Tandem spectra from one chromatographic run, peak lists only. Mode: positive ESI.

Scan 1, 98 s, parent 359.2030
77.0419 41
79.0568 67
97.0789 589
103.0572 512
107.0519 126
109.0785 100
110.0869 43
123.0942 39
131.0522 77
153.0686 102
165.1420 36
194.0730 41
199.1258 37
211.1482 999
212.1514 89
245.1323 222
313.1932 53
359.2020 891

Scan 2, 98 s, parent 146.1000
62.9296 73
64.9306 112
77.0409 228
78.0432 54
91.0566 134
93.0576 36
95.0550 39
103.0557 157
103.9579 102
104.0510 84
117.0630 72
128.0515 108
128.0689 85
130.0681 999
130.1081 44
131.0740 224
132.0858 38
143.9421 62

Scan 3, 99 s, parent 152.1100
80.0523 34
81.0501 67
86.0523 43
86.0936 37
92.0536 129
93.0548 33
93.0643 33
94.0676 428
95.0752 130
101.0459 94
103.0625 59
106.0660 72
107.0786 32
108.0831 999
121.0777 48
127.0561 58
128.0528 333
152.1132 62

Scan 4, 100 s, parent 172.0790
77.0415 159
91.0572 49
101.0415 56
102.0455 40
103.0570 281
115.0543 49
115.0644 35
117.0581 62
128.0535 304
130.0673 999
131.0727 57
144.0855 70
150.0623 38
154.0683 97
157.0928 35
158.1002 55
159.1085 42
172.0789 70

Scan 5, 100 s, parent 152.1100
65.0856 76
77.0434 124
79.0625 120
88.9481 69
91.0517 89
92.0523 69
94.0685 333
95.0728 78
98.9626 58
101.0421 123
106.0667 66
108.0833 999
109.0558 37
109.0915 113
110.1003 100
122.0786 102
126.0534 61
128.0576 173

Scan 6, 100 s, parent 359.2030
103.0576 48
109.0779 22
110.0867 24
131.0505 52
153.0681 90
154.0736 26
165.1413 20
167.0837 32
168.0892 25
197.1082 24
199.1238 37
211.1468 970
212.1504 55
245.1315 210
246.1356 32
320.2357 28
359.1993 999

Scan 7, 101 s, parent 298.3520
72.0791 11
95.0600 9
116.0564 13
117.0608 9
136.0186 9
156.1770 10
158.1930 336
159.1946 14
160.1948 9
167.9937 23
168.1018 10
184.1189 10
184.2074 11
186.2245 380
187.2346 19
212.9464 10
260.1375 10
298.3511 999

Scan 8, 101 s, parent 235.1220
70.0692 56
77.0387 62
81.0461 153
82.0578 75
83.0644 307
88.0245 83
93.0474 213
105.0727 352
110.0743 999
116.0529 50
118.0740 58
119.0779 97
125.0760 82
137.0807 42
154.0743 45
167.9195 55
174.0951 66
207.1391 77

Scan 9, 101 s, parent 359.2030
77.0425 42
79.0565 105
95.0653 50
97.0785 540
103.0573 480
107.0517 152
109.0782 102
110.0852 43
123.0934 46
131.0528 49
153.0698 99
194.0688 62
211.1480 999
212.1506 106
245.1346 206
257.1272 51
320.2355 49
359.2011 858

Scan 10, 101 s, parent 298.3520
71.0886 10
140.1000 6
149.9476 10
156.1758 15
158.1942 309
159.1980 48
179.0585 8
184.2065 30
186.2247 267
187.2307 25
198.1215 16
237.0375 6
298.3510 999

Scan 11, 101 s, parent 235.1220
70.0668 99
77.0423 127
79.0575 104
81.0476 113
82.0570 205
83.0639 174
88.0234 72
93.0476 426
103.0563 179
105.0717 616
110.0735 999
111.0797 82
123.0907 59
130.0679 47
138.9648 72
149.0736 60
149.8999 69
162.1059 108

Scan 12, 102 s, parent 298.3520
116.0616 9
144.0836 11
149.9427 15
156.0616 15
156.0805 8
156.1758 15
157.0798 14
158.1924 266
159.1958 20
184.2080 15
186.2236 280
187.2277 31
198.1385 20
200.9275 8
228.0888 9
258.1048 8
284.2376 8
298.3500 999

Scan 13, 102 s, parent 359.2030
77.0416 48
79.0563 151
97.0787 653
103.0571 399
104.0614 53
107.0535 168
109.0785 108
110.0858 93
131.0537 88
153.0695 100
165.1443 57
194.0731 37
211.1478 933
212.1541 78
245.1344 214
257.1352 33
268.1333 34
359.2003 999

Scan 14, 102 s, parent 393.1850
77.0406 40
79.0565 117
97.0787 470
103.0570 585
104.0591 40
105.0752 38
107.0531 218
107.0652 42
109.0786 36
110.0870 42
125.0735 44
131.0525 110
153.0706 93
156.0835 32
199.1272 100
245.1329 999
246.1385 154
393.1849 663

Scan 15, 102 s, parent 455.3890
70.0685 126
72.0863 43
82.0685 102
95.0854 31
96.0776 42
100.0779 999
101.0810 78
112.0779 56
130.0914 85
140.1112 361
174.1290 36
181.1394 55
186.2146 42
196.9448 39
199.1496 131
217.1599 92
294.0322 30
414.8485 31

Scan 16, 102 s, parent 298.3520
108.0831 16
116.0550 26
121.9169 24
136.0841 19
144.0877 17
156.1784 45
158.0849 14
158.1944 339
159.1995 16
166.9933 13
168.0050 15
168.0791 19
174.1252 16
184.1200 21
186.2255 365
187.2287 30
221.9948 30
298.3518 999

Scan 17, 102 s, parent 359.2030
77.0420 57
79.0579 100
95.0618 53
97.0787 628
103.0562 471
104.0602 69
107.0538 90
109.0794 61
110.0888 50
131.0502 105
153.0698 78
165.1419 78
181.0973 40
211.1481 999
212.1543 76
245.1317 237
246.1364 43
359.2021 909

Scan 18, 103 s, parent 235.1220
70.0674 24
77.0403 63
79.0568 78
81.0483 35
82.0547 64
83.0628 78
91.0566 23
93.0467 46
103.0568 141
105.0727 999
106.0768 87
110.0739 279
132.9045 30
192.1451 31

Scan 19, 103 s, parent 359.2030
103.0576 86
109.0785 69
123.0953 37
131.0533 33
153.0695 96
154.0740 141
163.1228 27
167.0812 75
198.1131 41
199.1238 27
211.1474 984
212.1522 70
237.1660 32
245.1319 190
246.1326 50
268.1457 45
320.2319 56
359.2002 999

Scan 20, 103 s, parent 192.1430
70.9461 68
77.0446 318
79.0571 385
89.0366 122
91.0570 95
91.0672 76
92.0621 74
94.0669 99
103.0576 837
104.0614 200
105.0731 999
107.0486 105
108.0794 229
117.0568 124
118.0673 204
120.0888 126
149.1239 105
151.0537 115

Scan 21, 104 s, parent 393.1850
79.0561 43
95.0618 32
97.0788 183
103.0572 311
107.0529 87
108.0567 39
109.0803 65
131.0504 42
165.9666 46
171.9426 408
191.1271 35
229.9175 999
245.1345 456
246.1334 54
247.9308 162
249.0474 33
381.2342 39
393.1882 318

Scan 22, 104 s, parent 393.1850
79.0617 23
97.0798 86
103.0588 66
104.0614 24
107.0512 42
109.0773 22
140.9861 29
153.0701 38
164.9661 23
165.9714 50
171.9440 286
183.9832 21
189.9542 36
199.1237 27
228.9077 39
229.9188 999
245.1337 181
247.9299 193

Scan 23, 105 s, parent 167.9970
91.0449 23
92.0513 37
108.0056 197
109.0132 292
110.0206 85
124.0237 210
134.0073 35
135.0167 999
136.0229 376
137.0137 61
167.9973 194

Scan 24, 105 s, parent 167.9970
65.0417 36
77.0414 118
80.0523 78
90.0361 58
91.0437 28
92.0520 87
108.0057 210
109.0133 367
110.0197 90
124.0244 200
134.0097 47
135.0167 999
136.0233 373
137.0128 29
167.9971 200

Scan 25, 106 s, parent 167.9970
90.0361 30
91.0441 27
92.0519 35
108.0055 208
109.0131 349
110.0202 95
124.0246 199
134.0093 44
135.0166 999
136.0233 381
137.0139 42
167.9967 189

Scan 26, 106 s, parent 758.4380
97.0646 113
120.0832 115
136.1115 100
138.0950 112
152.1109 98
170.1200 545
179.1205 245
181.1363 125
197.1320 303
198.1176 148
207.1142 185
225.1258 222
229.1599 999
295.1696 100
356.1967 105
634.3691 151
670.3816 325
671.3929 124

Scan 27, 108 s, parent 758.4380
120.0825 165
138.0945 105
152.1112 70
170.1212 472
179.1200 270
181.1374 132
197.1320 235
198.1182 141
207.1169 248
217.1369 81
225.1286 180
229.1585 999
354.1833 100
372.1893 91
378.2214 120
634.3673 98
670.3844 128
671.3984 70

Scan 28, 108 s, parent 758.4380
120.0833 175
136.1154 105
141.0957 124
170.1201 580
179.1213 268
180.1055 105
197.1313 285
198.1152 99
207.1142 252
225.1263 122
229.1577 999
230.1622 129
354.1880 108
372.2008 99
442.2407 101
634.3616 153
670.3873 306
671.3928 124

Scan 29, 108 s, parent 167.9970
90.0375 26
91.0441 24
92.0515 31
108.0055 185
109.0135 280
110.0196 80
124.0242 169
134.0079 36
135.0167 999
136.0234 340
137.0176 50
167.9971 203

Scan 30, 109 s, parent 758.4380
120.0812 140
138.0934 123
170.1209 635
179.1194 209
180.1072 130
181.1388 118
197.1324 251
198.1148 131
207.1161 176
225.1250 226
229.1579 999
245.1324 97
372.1921 154
634.3776 120
635.3621 115
652.3799 111
670.3859 354
671.3850 142

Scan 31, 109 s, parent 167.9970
65.0413 33
77.0409 95
80.0517 106
81.9923 25
90.0370 51
92.0535 97
108.0062 139
109.0137 322
110.0208 93
124.0246 223
134.0092 50
135.0169 999
136.0240 303
137.0091 26
137.0252 23
138.0177 20
167.9974 121

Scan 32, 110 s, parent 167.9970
65.0419 74
77.0399 103
78.0452 36
80.0527 85
84.0025 34
86.0023 29
90.0368 58
91.0369 70
92.0527 101
106.9949 52
108.0045 235
109.0129 462
110.0215 73
124.0241 208
134.0068 43
135.0169 999
136.0250 362
167.9993 170

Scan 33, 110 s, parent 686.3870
126.0955 442
154.0884 151
182.1206 143
183.1181 135
198.1552 105
209.1326 248
211.1071 99
227.1410 580
229.1580 999
230.1645 128
237.1280 687
238.1322 79
255.1383 221
281.1901 86
299.2011 257
300.2104 78
309.1857 201
327.1944 157

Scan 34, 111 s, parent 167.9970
70.0692 27
77.0412 145
80.0545 133
90.0372 66
91.0456 28
92.0514 131
96.9675 28
101.0422 35
108.0065 132
109.0122 385
110.0206 43
124.0239 188
134.0108 52
135.0172 999
136.0232 178
137.0147 35
152.0636 30
167.9955 128

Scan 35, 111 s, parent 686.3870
70.0686 91
126.0948 262
144.1071 66
154.0892 66
182.1240 97
183.1192 69
198.1519 110
209.1313 137
211.1105 108
227.1436 300
229.1583 999
230.1630 87
237.1274 352
255.1404 243
299.2025 262
309.1694 97
309.1895 203
327.1938 168

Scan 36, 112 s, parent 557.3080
82.0613 220
82.0685 152
95.0892 113
126.0944 999
127.0961 111
130.0704 132
154.0924 447
170.1209 373
181.1378 128
188.0983 150
209.1327 191
229.1620 227
234.1440 115
257.1326 348
257.1526 147
301.1630 191
302.1726 129
403.7354 134

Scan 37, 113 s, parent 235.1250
70.0696 130
79.0587 85
82.0512 81
83.0609 492
91.0541 80
93.0466 211
107.0668 115
109.0835 115
110.0737 999
119.0780 100
121.0780 86
131.0721 126
131.0886 81
135.0962 105
162.1048 109
221.1306 106
222.1264 65
235.1251 71

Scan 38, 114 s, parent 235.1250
81.0494 130
81.0660 48
82.0531 92
83.0631 218
93.0471 126
98.0641 41
105.0714 36
108.0817 35
110.0747 999
110.1020 63
118.0676 48
119.0769 36
121.0738 145
123.0588 50
123.0888 83
135.0965 91
163.0912 79
164.1452 59

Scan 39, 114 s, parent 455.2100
126.1238 53
132.0809 125
133.0668 80
135.0843 50
145.0879 54
159.1068 75
163.0279 50
174.1315 999
175.1374 150
195.0553 62
286.1467 83
287.1572 441
288.1583 83
292.2366 55
310.2274 55
331.2180 54
343.2196 129
455.2090 192

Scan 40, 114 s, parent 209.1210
77.0418 90
79.0586 101
95.0530 218
107.0521 999
108.0552 176
108.0837 137
115.0569 335
116.0533 243
117.0572 94
128.0637 109
135.0864 271
140.0524 79
142.0495 88
143.0642 96
165.9851 72
167.0620 85
168.0727 188
183.0942 137

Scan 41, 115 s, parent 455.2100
125.0742 41
126.1311 152
132.0843 356
144.0817 87
145.0866 51
174.1314 846
175.1342 66
183.0183 38
184.1162 41
272.1323 165
286.1524 49
287.1572 999
288.1607 125
289.1538 80
331.2193 42
343.2218 96
425.2352 57
455.2109 143

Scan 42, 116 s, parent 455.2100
105.0712 45
118.0675 39
126.1305 58
132.0850 105
133.1291 50
144.0815 118
158.1007 87
174.1312 999
175.1352 153
272.1379 117
286.1489 56
287.1577 987
288.1586 222
343.2254 109
409.2243 61
426.2405 56
441.2610 87
455.2034 82

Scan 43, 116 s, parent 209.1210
79.0567 98
80.0525 258
91.0538 85
93.0603 79
94.0676 999
95.0754 553
96.0835 335
106.0672 97
107.0536 102
108.0837 744
109.0882 179
122.0991 657
123.1059 523
124.1155 187
133.0929 113
148.1133 143
166.1254 597
167.1281 90

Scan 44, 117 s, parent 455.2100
100.0783 40
117.0610 54
118.0694 119
126.1368 76
132.0830 216
146.0655 47
154.0817 62
159.1080 55
167.1523 41
174.1308 999
216.1212 60
272.1315 68
287.1599 758
288.1641 170
289.1513 52
343.2177 113
344.2130 70
441.2632 100

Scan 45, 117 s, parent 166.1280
77.0404 82
77.0594 50
79.0580 152
80.0508 386
80.0658 50
81.0612 75
92.0516 77
93.0602 269
94.0681 999
95.0733 313
96.0845 163
107.0735 66
108.0835 907
122.1001 520
123.1046 61
124.1142 46
132.0850 47
135.0181 88

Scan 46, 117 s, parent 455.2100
89.0759 47
111.0578 80
117.0694 52
118.0652 96
125.0699 50
132.0801 119
141.1146 68
156.1436 71
174.1320 999
175.1400 50
186.9167 61
286.1537 108
287.1597 446
288.1660 47
331.2307 50
332.2290 54
384.1986 47
399.2043 60

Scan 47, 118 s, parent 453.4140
70.0702 190
72.0851 245
82.0722 116
88.0781 137
97.0900 157
98.0988 220
100.0791 697
101.0833 132
140.1098 999
141.1128 112
148.0215 128
158.1245 78
174.1310 332
260.1303 85
286.2068 79
287.1598 430
336.3342 118
366.3333 184

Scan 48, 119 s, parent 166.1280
77.0408 120
79.0567 137
80.0531 448
81.0569 141
81.0752 30
91.0580 38
92.0516 42
93.0597 121
94.0678 974
95.0750 185
96.0829 151
106.0698 67
108.0841 999
109.0878 71
122.1003 624
123.1051 129
124.1176 29
132.0806 54

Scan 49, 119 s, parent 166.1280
80.0531 63
80.1059 60
92.0548 64
93.0614 148
94.0680 999
95.0729 78
96.0829 81
107.0764 77
108.0844 626
109.0142 39
109.0870 101
118.0707 51
122.0994 583
123.1040 114
124.1160 43
132.0796 37
135.0141 53
136.0205 85

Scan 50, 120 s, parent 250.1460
59.9893 29
90.0425 58
92.0552 37
108.0072 74
109.0135 95
116.0629 39
117.0561 30
124.0263 79
127.0584 41
135.0163 334
136.0257 147
142.0676 30
165.9704 132
166.9923 200
167.0591 42
167.9959 999
208.0293 199
223.0867 46

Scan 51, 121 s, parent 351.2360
132.0839 164
158.1005 999
171.1070 344
172.1123 188
174.1327 158
186.1315 500
198.1317 399
250.1538 189
273.1920 195
300.1639 354
315.1844 797
315.6933 198
328.2003 245
336.2136 364
336.7145 315
343.2234 323
343.7263 279
343.8701 237

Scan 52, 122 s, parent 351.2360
157.0950 171
158.0994 999
171.1086 376
174.1341 252
178.1133 320
185.1257 157
186.1285 450
198.1306 167
307.1696 146
315.1891 409
315.6938 238
316.1972 147
324.1979 154
328.1960 217
336.2067 338
336.7097 332
341.2113 319
343.2139 207

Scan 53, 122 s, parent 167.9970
65.0428 56
77.0422 135
91.0432 99
91.0556 64
92.0524 117
95.0699 77
97.0066 39
97.8684 33
107.9929 79
108.0053 100
108.0858 37
109.0091 214
110.0196 128
124.0254 145
128.0630 109
135.0160 999
136.0219 360
168.0000 252

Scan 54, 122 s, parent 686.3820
112.1175 121
126.0949 317
144.1055 123
181.1034 125
182.1206 181
183.1151 134
198.1534 213
211.1110 139
211.1452 146
227.1443 630
229.1588 999
230.1624 160
237.1318 263
239.1404 122
255.1404 290
299.1949 171
309.1838 144
327.1839 173

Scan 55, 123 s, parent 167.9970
65.0369 93
77.0423 372
80.0496 177
80.1143 117
90.0365 168
91.0454 78
92.0535 207
93.0737 103
108.0024 435
109.0123 572
110.0050 80
110.0220 210
124.0248 310
127.0567 80
129.0634 125
135.0185 999
136.0253 400
167.9998 88

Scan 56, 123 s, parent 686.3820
70.0686 88
82.0688 140
104.0511 55
126.0928 244
144.1015 63
154.1314 56
182.1183 182
193.1044 74
199.1530 67
209.1315 162
227.1465 252
228.1430 63
229.1581 999
230.1700 55
237.1234 85
255.1389 201
299.2011 223
310.1599 67

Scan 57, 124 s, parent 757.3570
96.0839 7
135.0838 122
156.0701 12
173.1060 16
174.1333 7
179.1205 12
206.1326 8
207.1154 6
209.1202 116
229.1582 8
235.1199 11
281.0525 8
290.1433 39
297.0626 9
373.2433 6
458.2248 18
661.3776 11
757.3645 999

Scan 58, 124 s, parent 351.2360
158.0971 999
171.1101 288
174.1321 708
184.1123 370
186.1237 281
198.1220 414
249.1448 225
272.6952 423
307.1694 358
313.6736 402
315.1889 644
320.6819 246
323.2017 400
327.1905 235
328.7034 290
336.2107 323
336.7115 332
351.2351 230

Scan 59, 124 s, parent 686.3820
70.0678 144
112.1179 135
138.0893 197
145.1054 283
154.1252 139
182.1217 142
183.1225 103
185.1323 112
199.1507 105
227.1435 744
229.1563 999
229.2820 131
239.1435 172
255.1421 452
299.2011 257
309.1853 254
310.1925 163
327.1945 133

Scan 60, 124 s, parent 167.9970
77.0402 647
78.0437 194
79.0499 125
80.0511 210
91.0533 166
92.0580 129
95.0492 158
104.0583 218
107.0552 201
108.0060 549
109.0146 153
110.0157 192
124.0257 167
128.0636 140
135.0153 999
136.0238 435
137.0106 290
166.0780 220

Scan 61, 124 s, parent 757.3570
107.0490 30
135.0860 211
156.0635 15
173.0996 15
209.1193 151
229.1573 34
245.1298 10
256.1365 11
270.1851 12
292.2730 26
364.2798 10
397.1668 12
458.2244 51
472.8365 14
515.2950 11
560.3959 23
592.2523 20
757.3638 999

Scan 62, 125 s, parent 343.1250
107.0173 31
133.0592 29
133.0727 29
153.0208 275
156.1389 57
158.0781 32
181.0169 140
182.0170 56
253.0630 34
257.0870 23
270.0517 25
285.0803 167
286.0865 51
298.0534 23
313.0751 999
313.1364 23
314.0788 121
315.0822 40

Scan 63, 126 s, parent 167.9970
77.0405 999
79.0570 281
80.0519 118
91.0574 388
92.0516 65
95.0553 109
95.0787 68
104.0578 142
106.0837 74
108.0101 126
115.0584 185
122.0903 68
124.0223 159
135.0176 353
136.0268 102
141.0684 70
152.0625 168
165.0728 635

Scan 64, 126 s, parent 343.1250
135.0464 162
137.0220 35
153.0219 327
153.0487 43
173.1096 35
179.0019 69
181.0218 64
187.1159 45
214.0626 37
216.1811 66
243.0779 46
259.0844 49
283.0588 41
285.0801 347
287.0793 35
313.0755 999
314.0779 110
315.0837 35

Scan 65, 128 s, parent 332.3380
91.0562 999
92.0613 101
98.0641 39
121.1076 76
149.1088 37
150.0825 30
158.0972 45
165.9792 41
166.9936 99
174.0897 113
181.1040 34
185.1223 32
186.1313 30
228.1505 39
230.0924 40
240.2737 156
262.1406 54
301.1734 91

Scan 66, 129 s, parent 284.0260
59.9943 95
72.0430 95
80.0571 178
88.0244 999
91.0570 103
93.0692 68
105.0699 120
107.0523 64
111.0636 161
112.0828 118
116.0563 819
117.1493 116
135.0084 145
157.0595 105
157.1426 78
198.9353 105
211.1130 66
229.1497 64

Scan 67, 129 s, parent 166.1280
79.0582 267
80.0527 296
81.0605 369
91.0565 189
92.0460 736
93.0625 168
93.1215 203
94.0671 662
95.0745 351
96.0870 197
108.0837 645
115.0528 209
122.0983 186
122.1617 174
124.0255 395
135.0206 999
136.0251 244
152.0631 218

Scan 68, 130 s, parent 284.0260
60.0848 81
69.0491 51
88.0241 999
91.0546 138
96.0836 62
107.9792 59
116.0564 259
118.0629 54
158.0985 60
168.0880 62
180.9301 54
182.9287 79
183.1092 48
184.1158 110
186.1315 60
198.9400 61
245.9374 66
252.1046 50

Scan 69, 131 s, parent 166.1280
77.0417 200
79.0552 204
80.0518 179
83.0481 90
91.0592 142
94.0679 999
95.0631 93
108.0058 140
108.0848 500
109.0112 92
109.0842 86
122.1000 387
123.1077 154
132.0871 86
132.9933 114
135.0167 312
136.0272 90
154.0717 119

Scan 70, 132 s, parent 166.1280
79.0473 58
80.0509 193
91.0570 91
93.0605 158
94.0680 418
95.0748 238
96.0828 71
96.0890 65
106.0668 113
108.0836 999
122.0967 206
123.1055 89
132.0828 65
132.0913 93
133.1177 106
135.0166 305
151.0598 59
152.0681 124

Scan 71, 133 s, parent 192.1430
79.0571 100
91.0568 999
92.0605 179
93.0659 97
94.0643 111
96.0825 73
106.0662 294
107.0742 326
108.0833 228
111.0774 72
115.0593 72
118.0697 95
119.0522 164
119.0761 108
120.0846 603
121.0909 185
122.0991 116
134.0998 655

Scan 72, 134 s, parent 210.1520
80.0512 324
81.0588 63
91.0587 81
93.0600 98
94.0675 999
95.0740 345
96.0836 521
106.0685 64
107.0784 63
108.0843 919
120.0832 78
122.0984 719
123.1069 301
124.1131 181
134.0989 271
148.1159 101
166.1255 419
167.1288 119

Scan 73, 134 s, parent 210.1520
80.0530 158
81.0600 83
91.0576 84
93.0604 78
94.0678 999
95.0759 448
96.0831 516
97.0863 70
108.0835 840
122.0986 653
123.1059 387
124.1156 160
132.0850 118
133.0892 85
134.0977 207
148.1146 119
166.1261 355
167.1295 82

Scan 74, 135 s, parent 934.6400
229.1644 7
326.3177 14
353.2066 12
422.3804 21
462.3734 104
463.3543 12
463.3868 24
540.1255 8
609.3379 18
678.5024 172
679.4982 53
679.5402 17
707.5071 9
724.5104 14
821.5500 51
821.6059 8
822.5568 37
934.6462 999

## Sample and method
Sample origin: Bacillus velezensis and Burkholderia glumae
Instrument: Xevo G2 Q-Tof
Study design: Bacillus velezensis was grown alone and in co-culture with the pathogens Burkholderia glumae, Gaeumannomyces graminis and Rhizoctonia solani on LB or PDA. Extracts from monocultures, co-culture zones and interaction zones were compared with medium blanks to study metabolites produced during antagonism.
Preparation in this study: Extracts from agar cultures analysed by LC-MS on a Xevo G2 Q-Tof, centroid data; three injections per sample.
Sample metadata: setting: co-culture zone, pathogen side; treatment: co-culture with B. glumae
Title: Cocultivos B. velezensis contra patogenos B. glumae, G. graminis y R. solani
Tags: coculture
MassIVE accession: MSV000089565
